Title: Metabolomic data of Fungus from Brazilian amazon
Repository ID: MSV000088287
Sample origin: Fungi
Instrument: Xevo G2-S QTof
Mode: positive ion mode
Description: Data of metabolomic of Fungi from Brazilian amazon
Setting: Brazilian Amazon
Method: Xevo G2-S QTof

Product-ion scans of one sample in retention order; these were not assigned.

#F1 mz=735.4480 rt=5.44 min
[114.1267:1.000];[115.1283:0.093];[158.1163:0.852];[159.1209:0.058];[261.1948:0.080];[289.1890:0.491];[290.1931:0.060];[305.1830:0.122];[402.2719:0.389];[403.2704:0.083];[418.2679:0.123];[428.2513:0.536];[429.2565:0.129];[470.2962:0.114];[471.2903:0.046];[471.3084:0.114];[531.3530:0.095]

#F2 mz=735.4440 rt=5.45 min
[114.1272:0.066];[158.1171:0.152];[159.1177:0.011];[289.1903:0.028];[402.2747:0.192];[403.2776:0.054];[404.2817:0.010];[428.2527:0.015];[471.3080:0.011];[515.3503:0.013];[515.3655:0.010];[516.3552:0.011];[529.3792:0.011];[531.3562:0.009];[735.4452:1.000]

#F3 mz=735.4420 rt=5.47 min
[102.0127:0.265];[102.0172:0.361];[105.0708:0.250];[110.0209:0.867];[111.0205:1.000];[112.0188:0.781];[113.9649:0.284];[115.0544:0.355];[120.0260:0.458];[128.9517:0.202];[131.0880:0.319];[402.2827:0.243];[698.3513:0.247];[719.4709:0.225]

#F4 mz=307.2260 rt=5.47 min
[107.0878:0.018];[137.0970:0.027];[137.1352:0.025];[187.1524:0.026];[205.1536:0.030];[205.1613:0.030];[215.1391:0.029];[217.2005:0.027];[218.1998:0.033];[219.1357:0.027];[221.1005:0.032];[225.9091:0.017];[236.1042:0.053];[245.1250:0.030];[259.2097:0.022];[267.0272:0.021];[267.0902:0.019];[269.0462:0.079];[271.2037:0.029];[272.2099:0.037];[277.2211:0.052];[289.1794:0.037];[289.2143:0.255];[289.2260:0.144];[290.2176:0.081];[293.0573:0.025];[293.2076:0.018];[307.2304:1.000]

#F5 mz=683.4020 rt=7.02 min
[124.0035:0.042];[124.0748:0.055];[147.0758:0.122];[341.2153:0.030];[416.2495:0.033];[454.2609:0.077];[487.2836:0.675];[488.2868:0.167];[539.3506:0.028];[610.3597:0.105];[610.3769:0.097];[610.8693:0.146];[611.3519:0.032];[611.3763:0.072];[681.3884:0.338];[683.4020:1.000]

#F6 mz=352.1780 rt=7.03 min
[112.0375:0.059];[123.0782:0.552];[124.0747:0.059];[160.0934:0.075];[167.0669:0.048];[182.0778:0.052];[184.0937:0.350];[188.0882:0.138];[192.0621:0.051];[210.0729:1.000];[211.0757:0.131];[220.0568:0.068];[220.0931:0.135];[228.0829:0.417];[229.0855:0.051];[230.0981:0.087];[238.1029:0.049];[256.0775:0.090];[288.1545:0.050];[306.1655:0.303];[307.1677:0.059]

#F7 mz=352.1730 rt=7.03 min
[112.0370:0.474];[114.0884:0.487];[121.0620:0.067];[122.0214:0.156];[123.0777:1.000];[124.0000:0.592];[124.0735:0.789];[125.0570:0.628];[126.0585:0.085];[140.0312:0.267];[142.0829:0.322];[149.0568:0.114];[150.0154:0.072];[150.0508:0.052];[160.0940:0.109];[164.0667:0.105];[166.0830:0.134];[167.0671:0.289];[168.0677:0.048];[182.0768:0.099];[184.0928:0.378];[192.0613:0.307];[192.0970:0.054];[210.0721:0.757];[211.0748:0.091];[220.0556:0.079];[220.0925:0.134];[228.0820:0.317]

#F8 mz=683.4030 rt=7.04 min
[110.0917:0.066];[112.0308:0.061];[112.0372:0.163];[123.0763:0.172];[138.0152:1.000];[138.0900:0.079];[139.0204:0.068];[147.0705:0.264];[317.1760:0.057];[341.2121:0.055];[454.2460:0.068];[455.2539:0.059];[487.2549:0.181];[487.2749:0.853];[488.2707:0.355];[488.2899:0.138];[504.2553:0.088];[539.3408:0.084];[572.3229:0.078];[610.3602:0.290];[610.8628:0.198];[611.3470:0.393];[611.3680:0.101];[611.8499:0.212];[612.3502:0.069];[681.3748:0.808]

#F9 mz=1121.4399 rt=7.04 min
[726.2624:0.084];[755.3097:0.051];[756.2361:0.131];[757.2416:0.076];[769.3065:0.047];[770.2524:1.000];[770.3077:0.076];[771.2548:0.646];[772.2578:0.169];[773.2615:0.214];[774.2664:0.049]

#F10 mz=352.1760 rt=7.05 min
[123.0778:0.173];[138.0159:0.210];[184.0915:0.171];[188.0887:0.075];[210.0711:0.157];[212.0881:0.085];[228.0816:0.103];[230.0958:0.072];[256.0766:0.332];[274.0854:0.140];[306.1639:1.000];[307.1662:0.207];[334.1584:0.216]

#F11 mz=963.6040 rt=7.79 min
[123.0769:0.006];[355.1945:0.006];[373.2034:0.006];[591.3915:0.015];[748.4869:0.012];[749.4697:0.005];[749.4943:0.013];[833.5250:0.007];[945.5800:0.015];[963.5906:1.000]

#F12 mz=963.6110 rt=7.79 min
[113.0595:0.067];[113.0718:0.018];[131.0801:0.058];[208.0974:0.028];[226.1186:0.024];[243.1342:0.076];[338.1666:0.018];[355.1933:0.118];[356.1984:0.022];[367.2929:0.086];[368.2961:0.018];[373.2052:0.097];[374.2094:0.023];[409.2768:0.019];[467.2460:0.020];[479.3452:0.018];[485.2573:0.047];[591.3971:0.186];[592.4011:0.083];[721.4750:0.020];[833.5329:0.078];[834.5338:0.046];[835.5421:0.015];[851.5454:0.078];[852.5491:0.047];[945.5878:0.066];[946.5914:0.054];[963.5971:1.000]

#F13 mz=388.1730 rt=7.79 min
[107.0808:0.170];[113.0603:1.000];[113.0711:0.276];[116.0741:0.106];[119.0803:0.216];[129.0741:0.151];[131.0855:0.170];[138.0133:0.243];[139.9979:0.147];[140.9976:0.161];[141.0032:0.118];[142.0063:0.106];[151.0780:0.110];[161.0667:0.161];[161.0853:0.133];[166.0681:0.138];[175.1057:0.115];[189.0392:0.119];[190.9678:0.110];[192.9817:0.142];[194.0458:0.106];[196.0907:0.115];[205.0951:0.129];[206.1188:0.110];[225.0299:0.124];[230.0863:0.138];[248.2061:0.170];[309.9644:0.124]

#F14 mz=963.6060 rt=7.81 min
[113.0594:0.077];[113.0716:0.022];[123.0806:0.018];[131.0810:0.065];[208.0988:0.033];[226.1194:0.031];[243.1371:0.094];[338.1672:0.025];[355.1975:0.143];[356.2032:0.030];[367.2973:0.098];[368.2996:0.023];[373.2093:0.120];[374.2139:0.022];[479.3506:0.023];[485.2633:0.066];[591.4039:0.222];[592.4067:0.084];[721.4843:0.019];[816.5287:0.019];[833.5409:0.113];[834.5430:0.067];[835.5486:0.019];[851.5552:0.094];[852.5555:0.050];[945.5978:0.092];[946.6016:0.059];[963.6087:1.000]

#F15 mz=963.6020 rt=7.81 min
[113.0602:0.846];[114.0563:0.236];[131.0810:1.000];[132.0830:0.074];[208.0966:0.149];[225.1253:0.103];[226.1185:0.149];[243.1355:0.388];[244.1376:0.044];[355.1940:0.369];[356.1989:0.084];[367.2958:0.446];[368.2988:0.106];[373.2063:0.115];[467.2480:0.043];[479.3509:0.056];[485.2604:0.049];[591.3999:0.234];[592.4064:0.121];[833.5370:0.115];[834.5393:0.071];[851.5485:0.099];[852.5555:0.059];[945.5907:0.040];[963.6019:0.200]

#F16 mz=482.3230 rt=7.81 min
[113.0593:1.000];[131.0813:0.080];[313.2492:0.057]

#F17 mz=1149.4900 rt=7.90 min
[123.0799:0.086];[138.0185:0.510];[138.0913:0.185];[421.1165:0.054];[543.1766:0.051];[608.2157:0.132];[609.2203:0.102];[610.2303:0.164];[611.2374:0.074];[612.2120:0.089];[613.2138:0.054];[614.2259:0.146];[615.2341:0.043];[623.2397:0.124];[625.2553:0.224];[626.2570:0.097];[676.2794:0.042];[678.2940:0.100];[694.2892:1.000];[695.2907:0.521];[696.3018:0.584];[697.3062:0.269];[698.3066:0.055];[722.2838:0.099];[740.2960:0.133];[741.2958:0.074];[769.2792:0.042];[787.2917:0.083]

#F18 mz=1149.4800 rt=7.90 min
[694.2848:0.018];[740.2859:0.023];[784.2813:0.389];[785.2842:0.188];[786.2858:0.045];[787.2676:0.018];[787.2944:0.027];[1149.4650:1.000]

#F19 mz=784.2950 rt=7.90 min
[421.1136:0.060];[608.2122:0.120];[609.2192:0.049];[610.2172:0.076];[610.2390:0.087];[612.2104:0.074];[614.2232:0.099];[623.2372:0.073];[625.2581:0.095];[658.2230:0.041];[676.2758:0.057];[678.2925:0.177];[679.2958:0.062];[694.2858:1.000];[695.2901:0.417];[696.3004:0.859];[697.3045:0.338];[698.3074:0.099];[722.2823:0.181];[723.2868:0.112];[739.2814:0.061];[740.2915:0.757];[741.2937:0.311];[742.2957:0.085];[767.2791:0.225];[768.2795:0.105];[769.2807:0.125];[784.2847:0.197]

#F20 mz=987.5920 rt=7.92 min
[110.0949:0.006];[138.0171:0.030];[138.0899:0.011];[987.5980:1.000]

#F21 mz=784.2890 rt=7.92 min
[421.1168:0.118];[608.2203:0.108];[609.2296:0.045];[610.2263:0.082];[611.2410:0.047];[612.2134:0.105];[614.2274:0.084];[615.2284:0.052];[623.2437:0.055];[625.2571:0.105];[658.2126:0.070];[676.2842:0.052];[678.3014:0.116];[679.2914:0.048];[694.2909:1.000];[695.2928:0.538];[696.3051:0.854];[697.3099:0.319];[698.3096:0.106];[722.2845:0.187];[723.2911:0.098];[740.2946:0.717];[741.3013:0.388];[742.3036:0.133];[767.2844:0.156];[768.2830:0.098];[769.2809:0.111];[784.2887:0.156]

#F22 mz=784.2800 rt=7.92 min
[368.2515:0.184];[376.1124:0.090];[539.1754:0.107];[543.1768:0.155];[597.3773:0.096];[608.2023:0.091];[608.2283:0.100];[609.2197:0.202];[609.2356:0.103];[610.2302:0.321];[611.2371:0.198];[612.2089:0.182];[613.2134:0.095];[614.2310:0.093];[623.2399:0.460];[624.2320:0.098];[624.2520:0.091];[625.2289:0.093];[625.2554:0.408];[626.2590:0.156];[641.3682:0.221];[642.3695:0.115];[694.2902:1.000];[695.2921:0.510];[696.3027:0.318];[722.2850:0.132];[767.2862:0.089];[769.2888:0.075]

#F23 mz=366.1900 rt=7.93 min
[110.0944:0.066];[112.0380:0.051];[123.0787:0.045];[138.0166:1.000];[138.0892:0.311];[139.0194:0.068];[154.0473:0.044]

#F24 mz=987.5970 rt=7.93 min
[355.1948:0.008];[373.2061:0.008];[615.3971:0.011];[777.4843:0.009];[857.5338:0.011];[858.5368:0.006];[875.5471:0.005];[969.5862:0.011];[970.5904:0.006];[987.5983:1.000]

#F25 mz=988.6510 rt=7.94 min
[113.0592:0.458];[113.0705:0.121];[131.0803:0.473];[208.0959:0.186];[226.1176:0.163];[243.1337:0.501];[244.1359:0.146];[355.1932:0.698];[356.1963:0.279];[373.2050:0.688];[374.2077:0.247];[391.2909:0.190];[485.2553:0.268];[485.3343:0.127];[486.2592:0.169];[615.3959:0.906];[616.3992:1.000];[617.4019:0.242];[777.4812:0.313];[857.5299:0.436];[858.5342:0.843];[859.5364:0.261];[875.5422:0.291];[876.5472:0.495];[877.5472:0.186];[969.5843:0.204];[970.5874:0.585];[971.5923:0.239]

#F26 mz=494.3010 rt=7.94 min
[113.0582:1.000];[114.0540:0.544];[131.0799:0.404]

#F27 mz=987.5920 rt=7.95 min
[987.5911:1.000];[987.7105:0.006];[987.8674:0.031];[987.9349:0.009];[988.0250:0.006]

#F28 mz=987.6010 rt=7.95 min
[355.1902:0.605];[373.2007:0.738];[615.3898:0.900];[857.5231:1.000];[858.5259:0.488];[875.5344:0.621];[969.5745:0.936];[970.5779:0.520]

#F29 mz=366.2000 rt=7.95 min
[123.0777:0.084];[138.0164:1.000];[138.0887:0.297];[139.0191:0.076];[154.0470:0.066];[206.0775:0.043];[224.0879:0.073];[234.1083:0.082]

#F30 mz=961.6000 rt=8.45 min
[468.2773:0.006];[553.3293:0.059];[554.3337:0.011];[961.6006:1.000]

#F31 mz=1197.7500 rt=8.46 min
[961.6021:0.136];[962.6007:0.091];[963.6092:0.022];[964.6179:0.006];[965.6185:0.010];[1197.7537:1.000]

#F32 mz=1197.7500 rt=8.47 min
[102.0340:1.000];[122.5466:0.886]

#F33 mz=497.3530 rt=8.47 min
[113.0609:1.000];[114.0556:0.500];[131.0816:0.296]
